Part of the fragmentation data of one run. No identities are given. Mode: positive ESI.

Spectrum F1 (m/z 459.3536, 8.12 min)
427.352 (I=100)
456.341 (I=94)
261.115 (I=80)
242.201 (I=77)
339.308 (I=77)
401.984 (I=77)
147.120 (I=69)
457.204 (I=66)
149.026 (I=63)
245.221 (I=63)
383.315 (I=63)
183.079 (I=60)
443.343 (I=60)
167.106 (I=57)
211.073 (I=57)
412.880 (I=57)
422.162 (I=57)
424.334 (I=57)
425.347 (I=57)
205.196 (I=54)
290.068 (I=54)
381.357 (I=54)
399.361 (I=54)
415.340 (I=54)
423.324 (I=54)
439.311 (I=54)
439.354 (I=51)
457.331 (I=51)
429.277 (I=49)

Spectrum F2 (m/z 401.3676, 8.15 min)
383.330 (I=100)
291.269 (I=80)
399.309 (I=49)
119.087 (I=34)
135.078 (I=29)
201.128 (I=29)
175.114 (I=26)
293.297 (I=26)
201.163 (I=25)
295.928 (I=25)
367.362 (I=25)
91.053 (I=24)
133.104 (I=24)
145.104 (I=24)
182.104 (I=24)
207.208 (I=24)
218.165 (I=24)
327.219 (I=24)
355.328 (I=24)
381.317 (I=24)
384.339 (I=24)
398.869 (I=24)
121.101 (I=23)
227.141 (I=23)
253.256 (I=23)
303.272 (I=23)
327.291 (I=23)
105.068 (I=22)
107.089 (I=22)
109.065 (I=22)
137.131 (I=22)
165.069 (I=22)
171.116 (I=22)
171.148 (I=22)
173.128 (I=22)
184.121 (I=22)

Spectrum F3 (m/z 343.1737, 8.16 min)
163.075 (I=100)
105.034 (I=52)
164.080 (I=19)
341.264 (I=9)
251.285 (I=8)
106.035 (I=7)
290.694 (I=7)
321.700 (I=7)
323.242 (I=7)
340.402 (I=7)
341.412 (I=7)
322.306 (I=6)
163.149 (I=6)
135.041 (I=5)
162.956 (I=5)

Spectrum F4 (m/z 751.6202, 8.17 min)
173.153 (I=100)
115.111 (I=89)
174.156 (I=76)
365.141 (I=71)
337.104 (I=68)
289.242 (I=67)
147.115 (I=53)
749.491 (I=48)
238.146 (I=47)
714.273 (I=47)
748.562 (I=44)
338.112 (I=42)
241.150 (I=39)
301.215 (I=39)
366.146 (I=39)
447.314 (I=38)
748.500 (I=38)
227.204 (I=36)
367.286 (I=36)
407.375 (I=36)
203.105 (I=35)
215.124 (I=35)
233.178 (I=35)
468.823 (I=35)
583.741 (I=35)
747.521 (I=35)
268.159 (I=33)
341.230 (I=33)
749.396 (I=33)
293.252 (I=32)
651.395 (I=32)
745.525 (I=32)

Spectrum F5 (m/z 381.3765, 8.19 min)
145.102 (I=100)
147.118 (I=80)
105.070 (I=50)
287.267 (I=46)
173.130 (I=39)
213.162 (I=36)
107.086 (I=35)
159.117 (I=34)
255.210 (I=34)
283.246 (I=34)
261.253 (I=33)
199.146 (I=32)
275.272 (I=31)
379.323 (I=30)
215.182 (I=29)
315.308 (I=28)
109.100 (I=26)
231.105 (I=24)
161.135 (I=23)
177.155 (I=23)
262.259 (I=22)
273.262 (I=22)
363.326 (I=21)
128.062 (I=21)
95.045 (I=20)
111.140 (I=20)
133.102 (I=20)
135.117 (I=20)
223.200 (I=19)
117.072 (I=18)
119.086 (I=18)
193.190 (I=18)
203.181 (I=18)
241.193 (I=18)
357.077 (I=18)
130.076 (I=17)

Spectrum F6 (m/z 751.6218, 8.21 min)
749.482 (I=100)
365.138 (I=26)
115.109 (I=18)
566.433 (I=16)
117.094 (I=16)
386.811 (I=14)
372.248 (I=14)
493.242 (I=14)
429.279 (I=13)
541.341 (I=13)
243.176 (I=12)
309.210 (I=12)
159.136 (I=12)
233.175 (I=12)
299.227 (I=12)
267.120 (I=11)
269.717 (I=11)
327.765 (I=11)
403.260 (I=11)
111.119 (I=11)
121.103 (I=11)
174.149 (I=11)
261.118 (I=11)
290.247 (I=11)
313.265 (I=11)
493.377 (I=11)
551.850 (I=11)
173.151 (I=11)
175.137 (I=11)
251.039 (I=11)
281.097 (I=11)
441.346 (I=11)
460.231 (I=11)
141.112 (I=10)
189.162 (I=10)
337.094 (I=10)

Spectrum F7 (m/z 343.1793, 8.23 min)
163.076 (I=100)
105.034 (I=31)
164.079 (I=11)
341.231 (I=6)
106.036 (I=6)
287.095 (I=6)
322.263 (I=5)
285.135 (I=5)
169.127 (I=5)
341.200 (I=5)
341.397 (I=5)
165.082 (I=5)
293.215 (I=5)
341.268 (I=4)

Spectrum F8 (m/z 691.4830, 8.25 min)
397.225 (I=100)
227.126 (I=87)
415.232 (I=76)
483.364 (I=74)
484.368 (I=49)
653.461 (I=46)
654.474 (I=42)
416.239 (I=29)
689.459 (I=28)
126.099 (I=25)
125.097 (I=21)
171.098 (I=18)
97.106 (I=16)
689.490 (I=16)
309.277 (I=15)
328.331 (I=15)
398.226 (I=14)
671.461 (I=14)
688.490 (I=14)
215.127 (I=13)
242.194 (I=13)
311.150 (I=13)
407.291 (I=13)
100.084 (I=12)
117.072 (I=12)
642.429 (I=12)
655.495 (I=12)
109.100 (I=12)
196.133 (I=12)
251.159 (I=12)
251.916 (I=12)
261.259 (I=12)
310.271 (I=12)
379.149 (I=12)
505.829 (I=12)
686.779 (I=12)

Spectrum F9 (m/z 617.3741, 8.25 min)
615.454 (I=100)
606.941 (I=87)
607.968 (I=85)
131.007 (I=81)
189.127 (I=72)
362.735 (I=62)
247.730 (I=57)
563.895 (I=57)
142.941 (I=53)
283.171 (I=53)
333.114 (I=53)
375.034 (I=53)
455.305 (I=51)
609.412 (I=51)
176.151 (I=49)
274.160 (I=49)
480.793 (I=49)
600.002 (I=49)
607.922 (I=49)
105.031 (I=47)
210.135 (I=47)
311.161 (I=47)
425.330 (I=47)
603.489 (I=47)
133.082 (I=45)
221.144 (I=45)
239.245 (I=45)
580.441 (I=45)
199.132 (I=43)
317.251 (I=43)
358.269 (I=43)
361.267 (I=43)
372.232 (I=43)
496.362 (I=43)
581.149 (I=43)
608.449 (I=43)

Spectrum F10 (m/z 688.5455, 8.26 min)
397.222 (I=100)
415.232 (I=88)
227.128 (I=83)
653.463 (I=64)
483.366 (I=46)
654.468 (I=30)
416.234 (I=28)
228.130 (I=23)
398.229 (I=23)
484.371 (I=18)
125.098 (I=16)
655.469 (I=13)
671.471 (I=12)
245.139 (I=8)
399.224 (I=8)
189.108 (I=7)
417.234 (I=6)
171.099 (I=6)
686.530 (I=6)
135.081 (I=6)
228.158 (I=6)
485.371 (I=5)
501.376 (I=5)
97.102 (I=5)
107.087 (I=5)
97.088 (I=4)
373.315 (I=4)
416.182 (I=4)
439.356 (I=4)
157.086 (I=4)
249.118 (I=4)
345.156 (I=4)
673.492 (I=4)
313.758 (I=4)
347.220 (I=4)
363.898 (I=4)

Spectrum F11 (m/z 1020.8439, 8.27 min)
1005.752 (I=100)
469.318 (I=96)
219.096 (I=89)
484.142 (I=89)
117.091 (I=86)
365.137 (I=86)
115.111 (I=82)
213.111 (I=82)
395.208 (I=82)
99.082 (I=79)
231.201 (I=75)
401.741 (I=75)
839.552 (I=75)
1003.756 (I=75)
363.284 (I=71)
427.239 (I=71)
521.391 (I=71)
564.377 (I=71)
675.421 (I=71)
957.730 (I=71)
1018.260 (I=71)
299.193 (I=68)
523.282 (I=68)
532.339 (I=68)
561.325 (I=68)
646.401 (I=68)
1018.616 (I=68)
347.281 (I=54)
1017.665 (I=50)

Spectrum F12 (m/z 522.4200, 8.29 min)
513.369 (I=100)
519.402 (I=57)
511.394 (I=56)
510.891 (I=50)
173.155 (I=47)
519.912 (I=44)
513.872 (I=37)
231.197 (I=31)
241.200 (I=29)
214.160 (I=27)
511.896 (I=23)
289.236 (I=22)
298.739 (I=22)
115.113 (I=22)
514.377 (I=21)
117.091 (I=19)
301.217 (I=19)
514.874 (I=17)
520.364 (I=17)
503.370 (I=14)
520.404 (I=14)
269.717 (I=14)
272.199 (I=14)
284.997 (I=14)
463.320 (I=14)
482.420 (I=14)
374.722 (I=13)
345.318 (I=12)
456.298 (I=12)
512.391 (I=12)
371.241 (I=12)

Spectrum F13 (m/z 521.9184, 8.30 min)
510.890 (I=100)
519.405 (I=92)
511.390 (I=66)
173.153 (I=59)
513.369 (I=37)
519.905 (I=35)
511.892 (I=29)
115.113 (I=25)
513.867 (I=24)
514.376 (I=24)
231.191 (I=24)
289.237 (I=20)
214.151 (I=18)
512.394 (I=16)
417.303 (I=14)
520.411 (I=14)
159.138 (I=13)
243.179 (I=12)
299.239 (I=12)
301.225 (I=12)
298.742 (I=11)
463.360 (I=10)
233.177 (I=9)
486.343 (I=9)
233.131 (I=9)
299.736 (I=9)
302.230 (I=9)
185.137 (I=9)

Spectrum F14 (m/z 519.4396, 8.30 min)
510.892 (I=100)
511.395 (I=45)
513.370 (I=34)
115.111 (I=28)
214.153 (I=19)
231.194 (I=18)
117.092 (I=18)
511.893 (I=17)
173.152 (I=17)
233.177 (I=17)
514.373 (I=16)
405.317 (I=14)
298.733 (I=13)
270.216 (I=12)
371.240 (I=11)
513.871 (I=10)
511.677 (I=9)
251.189 (I=8)
396.280 (I=8)
328.253 (I=8)
221.158 (I=8)
185.134 (I=8)
272.210 (I=8)
387.266 (I=8)
504.479 (I=8)
512.393 (I=8)
176.135 (I=7)
290.220 (I=7)
420.265 (I=7)

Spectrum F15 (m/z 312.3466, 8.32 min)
149.057 (I=100)
105.032 (I=60)
139.107 (I=35)
142.987 (I=35)
139.993 (I=34)
116.973 (I=32)
119.085 (I=32)
209.116 (I=32)
292.225 (I=32)
150.118 (I=31)
310.134 (I=31)
95.086 (I=29)
125.095 (I=29)
196.178 (I=29)
241.156 (I=29)
127.082 (I=28)
131.083 (I=28)
141.981 (I=28)
208.935 (I=28)
274.226 (I=28)

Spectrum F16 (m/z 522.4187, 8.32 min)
513.368 (I=100)
511.392 (I=81)
519.909 (I=61)
510.893 (I=58)
519.409 (I=39)
115.112 (I=35)
511.898 (I=30)
231.195 (I=29)
514.375 (I=28)
272.195 (I=27)
173.152 (I=24)
512.393 (I=21)
520.400 (I=20)
214.153 (I=19)
243.173 (I=18)
241.191 (I=17)
301.718 (I=16)
349.254 (I=16)
427.295 (I=15)
463.265 (I=15)
117.092 (I=14)
289.233 (I=14)
175.132 (I=13)
512.427 (I=13)
513.872 (I=13)
269.721 (I=12)
330.230 (I=12)
270.719 (I=12)
301.222 (I=12)
330.731 (I=12)

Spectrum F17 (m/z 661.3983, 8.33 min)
541.405 (I=100)
387.237 (I=50)
309.130 (I=49)
643.479 (I=47)
293.202 (I=44)
369.225 (I=44)
370.228 (I=43)
625.471 (I=41)
455.372 (I=40)
227.127 (I=38)
483.365 (I=38)
626.474 (I=38)
313.270 (I=36)
243.127 (I=35)
543.416 (I=35)
149.130 (I=34)
581.409 (I=34)
658.489 (I=34)
116.079 (I=33)
227.204 (I=33)
228.133 (I=33)
233.782 (I=33)
107.078 (I=31)
291.217 (I=31)
360.286 (I=31)
623.476 (I=31)
186.129 (I=30)
479.447 (I=30)
234.183 (I=29)
358.217 (I=29)
165.972 (I=28)
217.150 (I=28)
109.094 (I=27)
142.059 (I=27)
383.238 (I=27)
475.051 (I=27)

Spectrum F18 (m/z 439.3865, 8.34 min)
119.088 (I=100)
421.352 (I=100)
149.095 (I=96)
105.069 (I=89)
147.117 (I=89)
133.101 (I=85)
241.218 (I=81)
149.060 (I=70)
163.074 (I=66)
173.104 (I=57)
379.127 (I=57)
163.042 (I=55)
328.075 (I=55)
191.137 (I=53)
343.269 (I=53)
109.099 (I=51)
123.078 (I=51)
269.215 (I=51)
386.303 (I=51)
437.367 (I=51)
174.144 (I=49)
93.069 (I=47)
137.131 (I=47)
163.116 (I=47)
225.162 (I=47)
229.208 (I=47)
233.154 (I=47)
419.387 (I=47)
423.358 (I=47)
150.101 (I=45)
156.088 (I=45)
189.163 (I=45)
190.157 (I=45)
191.183 (I=45)
245.149 (I=45)
261.186 (I=45)

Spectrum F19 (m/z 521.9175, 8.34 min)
511.395 (I=100)
519.403 (I=96)
510.891 (I=79)
173.153 (I=66)
513.873 (I=65)
519.906 (I=58)
513.371 (I=52)
243.172 (I=51)
299.248 (I=37)
520.404 (I=34)
231.196 (I=32)
511.889 (I=32)
115.111 (I=32)
233.175 (I=31)
291.227 (I=31)
328.266 (I=26)
185.132 (I=24)
330.237 (I=24)
269.720 (I=23)
514.371 (I=21)
295.227 (I=19)
117.091 (I=18)
241.199 (I=18)
272.197 (I=17)
347.280 (I=17)
510.374 (I=16)
490.824 (I=15)

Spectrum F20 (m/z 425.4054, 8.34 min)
205.191 (I=100)
135.121 (I=97)
217.206 (I=95)
127.079 (I=81)
195.110 (I=81)
271.240 (I=81)
423.359 (I=81)
121.102 (I=78)
123.116 (I=78)
175.152 (I=78)
131.083 (I=76)
193.101 (I=76)
95.086 (I=73)
377.321 (I=73)
207.175 (I=70)
109.096 (I=68)
179.140 (I=68)
107.099 (I=65)
133.064 (I=65)
151.118 (I=65)
368.247 (I=65)
253.158 (I=62)
269.228 (I=62)
360.214 (I=62)
111.117 (I=59)
153.018 (I=59)
169.101 (I=59)
212.146 (I=59)
145.096 (I=57)
165.161 (I=57)
206.196 (I=57)
159.118 (I=54)
233.190 (I=54)
259.207 (I=54)
273.257 (I=54)
385.282 (I=54)

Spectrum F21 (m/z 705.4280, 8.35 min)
365.136 (I=100)
366.141 (I=15)
585.433 (I=13)
703.483 (I=10)
626.494 (I=5)
586.444 (I=4)
101.061 (I=4)
142.939 (I=4)
601.425 (I=4)
163.074 (I=4)
283.114 (I=4)
381.302 (I=4)
476.843 (I=4)
702.501 (I=4)
185.137 (I=4)
449.335 (I=4)
702.608 (I=4)
216.137 (I=3)
310.278 (I=3)
106.038 (I=3)
337.210 (I=3)
361.275 (I=3)
585.505 (I=3)
703.426 (I=3)
126.979 (I=3)
140.999 (I=3)
175.134 (I=3)
225.141 (I=3)
269.243 (I=3)
388.283 (I=3)
689.533 (I=3)
690.520 (I=3)
113.060 (I=3)
195.068 (I=3)
409.421 (I=3)
495.371 (I=3)

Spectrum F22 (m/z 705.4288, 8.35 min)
365.137 (I=100)
366.138 (I=22)
585.428 (I=10)
586.441 (I=6)
703.500 (I=5)
542.468 (I=3)
603.441 (I=3)
239.092 (I=3)
117.097 (I=3)
587.437 (I=3)
298.739 (I=3)
184.068 (I=3)
280.148 (I=3)
199.096 (I=3)
287.143 (I=2)
328.183 (I=2)
415.218 (I=2)
701.494 (I=2)
277.919 (I=2)
311.224 (I=2)
638.952 (I=2)
702.168 (I=2)
578.407 (I=2)
604.449 (I=2)
278.246 (I=2)
360.184 (I=2)
164.078 (I=2)
233.182 (I=2)
240.095 (I=2)
294.862 (I=2)
353.304 (I=2)
445.248 (I=2)
498.420 (I=2)
605.453 (I=2)
674.884 (I=2)

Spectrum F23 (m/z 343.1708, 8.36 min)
163.075 (I=100)
105.035 (I=42)
106.039 (I=21)
165.083 (I=9)
205.050 (I=9)
217.077 (I=9)
145.063 (I=8)
164.079 (I=8)
341.283 (I=5)

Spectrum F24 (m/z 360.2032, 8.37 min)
163.075 (I=100)
105.033 (I=31)
164.078 (I=13)
106.038 (I=5)
194.982 (I=3)
105.092 (I=3)
145.067 (I=3)
163.032 (I=3)
163.202 (I=2)
176.064 (I=2)
217.182 (I=2)
178.165 (I=2)

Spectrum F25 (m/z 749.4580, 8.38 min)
629.465 (I=100)
173.153 (I=54)
630.467 (I=46)
269.718 (I=43)
337.115 (I=43)
365.139 (I=43)
648.487 (I=42)
175.132 (I=40)
298.735 (I=40)
337.067 (I=38)
231.191 (I=36)
289.238 (I=36)
176.133 (I=35)
328.266 (I=34)
746.661 (I=33)
255.129 (I=32)
269.117 (I=32)
270.718 (I=32)
687.468 (I=32)
744.069 (I=32)
278.729 (I=30)
301.212 (I=30)
554.423 (I=30)
649.494 (I=30)
149.131 (I=29)
251.188 (I=29)
214.148 (I=28)
357.796 (I=28)
262.276 (I=27)
299.747 (I=27)
509.364 (I=27)
101.099 (I=26)
233.174 (I=26)
265.098 (I=26)
330.245 (I=26)
746.061 (I=26)

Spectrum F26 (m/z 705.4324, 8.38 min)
365.137 (I=100)
366.139 (I=30)
585.433 (I=15)
203.176 (I=6)
426.254 (I=6)
195.063 (I=6)
283.134 (I=5)
305.176 (I=5)
133.102 (I=5)
497.378 (I=5)
681.995 (I=5)
702.520 (I=5)
209.148 (I=5)
241.125 (I=5)
360.176 (I=5)
538.233 (I=5)
95.088 (I=4)
218.994 (I=4)
233.201 (I=4)
248.212 (I=4)
421.391 (I=4)
581.383 (I=4)
702.474 (I=4)
155.124 (I=4)
336.319 (I=4)
567.315 (I=4)
702.848 (I=4)
159.143 (I=4)
266.998 (I=4)
276.939 (I=4)
315.292 (I=4)
512.897 (I=4)
675.944 (I=4)
703.457 (I=4)
107.081 (I=4)
365.680 (I=4)

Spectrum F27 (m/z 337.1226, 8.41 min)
303.308 (I=100)
321.314 (I=72)
170.147 (I=47)
97.095 (I=28)
158.933 (I=28)
177.155 (I=26)
193.190 (I=26)
208.208 (I=26)
254.253 (I=26)
304.079 (I=26)
304.158 (I=26)
319.294 (I=26)
118.005 (I=25)
149.131 (I=25)
163.108 (I=25)
182.939 (I=25)
335.237 (I=24)
97.060 (I=22)
113.132 (I=22)
240.246 (I=22)
95.088 (I=21)
100.078 (I=21)
123.120 (I=21)
156.138 (I=21)
268.263 (I=21)
308.899 (I=21)
335.209 (I=19)
322.316 (I=18)
304.306 (I=16)

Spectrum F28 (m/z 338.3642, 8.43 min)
321.315 (I=100)
303.305 (I=62)
268.261 (I=30)
184.165 (I=27)
205.193 (I=22)
322.322 (I=22)
149.130 (I=21)
198.186 (I=20)
137.131 (I=19)
212.200 (I=19)
142.121 (I=18)
139.113 (I=18)
128.104 (I=17)
191.181 (I=16)
170.159 (I=16)
282.273 (I=15)
296.303 (I=15)
109.103 (I=14)
177.164 (I=14)
233.221 (I=13)
240.233 (I=13)
107.089 (I=13)
245.133 (I=13)
283.264 (I=13)
317.796 (I=13)
114.091 (I=12)
114.128 (I=12)
167.147 (I=12)
93.073 (I=12)
95.086 (I=12)
100.079 (I=12)
121.105 (I=12)
125.135 (I=12)
141.167 (I=12)
157.101 (I=11)
191.979 (I=11)

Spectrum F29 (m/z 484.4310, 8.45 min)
211.133 (I=100)
175.109 (I=25)
193.120 (I=24)
212.138 (I=22)
194.131 (I=21)
133.099 (I=13)
157.103 (I=9)
107.052 (I=9)
137.133 (I=9)
165.136 (I=9)
213.227 (I=8)
125.131 (I=8)
99.044 (I=8)
105.069 (I=7)
129.054 (I=7)
175.147 (I=7)
134.098 (I=7)
137.093 (I=7)
176.114 (I=7)
203.017 (I=7)
119.087 (I=6)
143.084 (I=6)
148.992 (I=6)
192.911 (I=6)
214.134 (I=6)
235.094 (I=6)
93.071 (I=6)
113.061 (I=6)
152.115 (I=6)
195.137 (I=6)
405.376 (I=6)
399.287 (I=5)

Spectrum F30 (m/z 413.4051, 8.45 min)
395.367 (I=100)
396.372 (I=44)
411.362 (I=39)
159.118 (I=38)
133.100 (I=24)
241.200 (I=23)
105.070 (I=21)
199.150 (I=20)
261.256 (I=20)
185.130 (I=18)
163.114 (I=16)
173.134 (I=16)
273.225 (I=16)
397.367 (I=15)
157.102 (I=15)
227.179 (I=14)
239.190 (I=14)
231.168 (I=14)
117.076 (I=13)
255.211 (I=13)
177.128 (I=12)
189.020 (I=12)
247.253 (I=12)
93.071 (I=11)
299.274 (I=11)
95.084 (I=10)
145.102 (I=10)
148.120 (I=10)
179.178 (I=10)
213.163 (I=10)
259.211 (I=10)
301.148 (I=10)
311.266 (I=10)
121.101 (I=10)
149.128 (I=10)
404.911 (I=10)

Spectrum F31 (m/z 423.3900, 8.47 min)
327.268 (I=100)
339.269 (I=37)
217.194 (I=31)
328.274 (I=28)
135.118 (I=21)
119.084 (I=21)
219.173 (I=20)
405.351 (I=20)
133.098 (I=16)
121.100 (I=16)
95.086 (I=15)
340.272 (I=15)
109.102 (I=14)
149.130 (I=13)
205.193 (I=13)
313.253 (I=12)
257.191 (I=12)
205.156 (I=11)
231.171 (I=11)
285.256 (I=11)
137.131 (I=11)
201.164 (I=11)
145.097 (I=10)
246.194 (I=10)
163.113 (I=10)
191.177 (I=10)
193.159 (I=10)
337.098 (I=10)
173.128 (I=10)
199.149 (I=10)
203.179 (I=10)
353.285 (I=10)
161.130 (I=9)
273.218 (I=9)
93.072 (I=9)
259.208 (I=9)

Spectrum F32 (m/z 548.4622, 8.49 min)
539.912 (I=100)
540.415 (I=65)
173.153 (I=33)
540.914 (I=29)
542.389 (I=28)
295.227 (I=24)
214.154 (I=23)
269.719 (I=21)
233.174 (I=21)
277.215 (I=20)
301.220 (I=15)
542.893 (I=15)
115.112 (I=15)
463.362 (I=11)
541.405 (I=11)
243.174 (I=11)
117.089 (I=9)
175.132 (I=9)
289.236 (I=9)
212.174 (I=8)
405.322 (I=8)
543.893 (I=8)
356.784 (I=7)
388.784 (I=7)
296.232 (I=7)
365.145 (I=7)
263.188 (I=7)
288.205 (I=7)

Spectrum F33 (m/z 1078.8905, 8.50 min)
115.114 (I=100)
1061.803 (I=96)
173.153 (I=85)
650.456 (I=57)
742.588 (I=57)
211.136 (I=50)
117.095 (I=48)
145.094 (I=48)
231.197 (I=48)
232.206 (I=48)
249.216 (I=48)
227.099 (I=46)
233.166 (I=46)
310.281 (I=46)
367.289 (I=46)
862.473 (I=46)
1062.778 (I=43)
347.269 (I=41)
485.219 (I=41)
521.428 (I=41)
634.532 (I=41)
1031.366 (I=41)
1071.496 (I=41)

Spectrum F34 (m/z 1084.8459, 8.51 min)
1080.830 (I=100)
1079.822 (I=94)
1081.806 (I=75)
153.070 (I=43)
571.851 (I=40)
1082.833 (I=40)
411.370 (I=38)
590.413 (I=37)
872.329 (I=35)
243.052 (I=34)
368.205 (I=34)
390.830 (I=34)
541.290 (I=34)
173.150 (I=32)
241.245 (I=32)
588.279 (I=32)
381.213 (I=31)
577.336 (I=31)
829.004 (I=31)
1068.427 (I=31)
1083.060 (I=31)
249.172 (I=29)
365.144 (I=29)
912.596 (I=29)
1011.193 (I=29)
231.191 (I=22)

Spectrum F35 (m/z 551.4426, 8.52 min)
540.415 (I=100)
548.426 (I=72)
548.930 (I=65)
542.390 (I=61)
539.914 (I=55)
173.154 (I=53)
542.892 (I=38)
549.429 (I=37)
540.916 (I=27)
231.196 (I=26)
243.176 (I=22)
269.721 (I=19)
115.112 (I=19)
233.175 (I=16)
543.392 (I=15)
270.223 (I=15)
185.132 (I=14)
347.277 (I=13)
117.091 (I=13)
549.930 (I=11)
277.216 (I=10)
214.155 (I=9)
272.199 (I=9)
295.229 (I=9)
327.767 (I=9)
328.263 (I=8)
232.204 (I=7)
301.714 (I=7)
549.371 (I=7)

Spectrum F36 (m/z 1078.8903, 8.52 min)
173.152 (I=100)
289.233 (I=75)
175.126 (I=64)
372.210 (I=54)
517.373 (I=48)
649.418 (I=48)
337.111 (I=46)
1063.807 (I=46)
685.306 (I=41)
117.087 (I=39)
366.140 (I=39)
231.194 (I=38)
408.950 (I=38)
617.485 (I=38)
738.558 (I=38)
175.956 (I=36)
347.272 (I=36)
564.363 (I=36)
745.507 (I=36)
936.335 (I=36)
1023.592 (I=36)
1023.789 (I=36)
1075.785 (I=36)
560.059 (I=34)
587.344 (I=34)
593.025 (I=34)
635.449 (I=34)
859.563 (I=34)
1076.520 (I=34)
115.107 (I=32)
290.248 (I=30)
271.057 (I=25)

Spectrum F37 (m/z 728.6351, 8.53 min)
337.099 (I=100)
725.576 (I=84)
711.561 (I=77)
540.403 (I=68)
726.508 (I=68)
227.130 (I=66)
95.088 (I=62)
453.250 (I=62)
483.369 (I=62)
275.208 (I=52)
692.503 (I=52)
521.381 (I=50)
163.108 (I=45)
177.113 (I=45)
228.131 (I=45)
249.113 (I=45)
621.349 (I=45)
365.132 (I=43)
209.139 (I=41)
339.118 (I=41)
353.304 (I=41)
360.754 (I=41)
710.495 (I=41)
111.080 (I=39)
407.336 (I=39)
424.720 (I=39)
538.389 (I=39)
623.204 (I=39)
155.062 (I=37)
200.132 (I=37)
313.266 (I=37)
353.211 (I=37)
452.328 (I=37)
726.220 (I=37)
125.093 (I=36)
239.153 (I=36)

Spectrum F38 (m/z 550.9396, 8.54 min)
548.428 (I=100)
539.913 (I=74)
542.391 (I=62)
548.930 (I=61)
540.417 (I=46)
173.154 (I=43)
542.896 (I=33)
115.112 (I=31)
549.425 (I=29)
540.915 (I=24)
243.175 (I=24)
231.194 (I=20)
272.198 (I=13)
233.172 (I=12)
289.242 (I=12)
543.391 (I=11)
295.232 (I=9)
269.723 (I=9)
330.241 (I=9)
117.092 (I=9)
241.198 (I=7)
270.218 (I=7)
214.154 (I=7)
301.227 (I=6)
357.279 (I=6)
328.259 (I=6)
347.274 (I=6)
298.741 (I=6)
424.324 (I=6)

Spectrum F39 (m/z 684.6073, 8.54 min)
667.536 (I=100)
668.540 (I=44)
341.341 (I=40)
682.551 (I=39)
309.192 (I=35)
413.240 (I=31)
559.015 (I=30)
681.574 (I=30)
294.234 (I=28)
285.192 (I=26)
324.273 (I=26)
201.033 (I=25)
403.232 (I=24)
177.113 (I=23)
325.204 (I=23)
95.085 (I=22)
133.107 (I=22)
320.752 (I=22)
332.168 (I=22)
416.313 (I=22)
678.486 (I=22)
682.473 (I=22)
109.063 (I=21)
208.151 (I=21)
221.141 (I=21)
243.943 (I=21)
133.086 (I=20)
286.288 (I=20)
415.257 (I=20)
652.568 (I=20)
109.098 (I=19)
265.165 (I=19)
275.155 (I=19)
277.211 (I=19)
423.362 (I=19)
425.396 (I=19)

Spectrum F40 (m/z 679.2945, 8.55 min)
365.136 (I=100)
337.104 (I=90)
366.141 (I=32)
283.264 (I=17)
338.106 (I=13)
676.613 (I=10)
367.139 (I=9)
145.099 (I=8)
339.110 (I=8)
677.462 (I=7)
677.615 (I=6)
363.266 (I=5)
85.947 (I=5)
121.020 (I=5)
165.123 (I=5)
312.302 (I=5)
330.232 (I=5)
501.884 (I=5)
253.151 (I=5)
106.075 (I=5)
386.194 (I=5)
405.328 (I=5)
413.373 (I=5)
660.536 (I=5)
662.658 (I=5)
117.093 (I=4)
337.191 (I=4)
439.365 (I=4)
614.450 (I=4)
640.783 (I=4)
649.443 (I=4)
123.117 (I=4)
133.084 (I=4)
225.103 (I=4)
261.128 (I=4)
283.164 (I=4)

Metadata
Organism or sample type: Homo sapiens
Instrument: maXis
Study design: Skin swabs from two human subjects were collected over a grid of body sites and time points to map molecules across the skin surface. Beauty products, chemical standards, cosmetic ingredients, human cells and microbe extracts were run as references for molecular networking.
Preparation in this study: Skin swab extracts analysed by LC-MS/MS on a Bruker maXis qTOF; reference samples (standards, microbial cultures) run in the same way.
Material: skin swab
Dataset: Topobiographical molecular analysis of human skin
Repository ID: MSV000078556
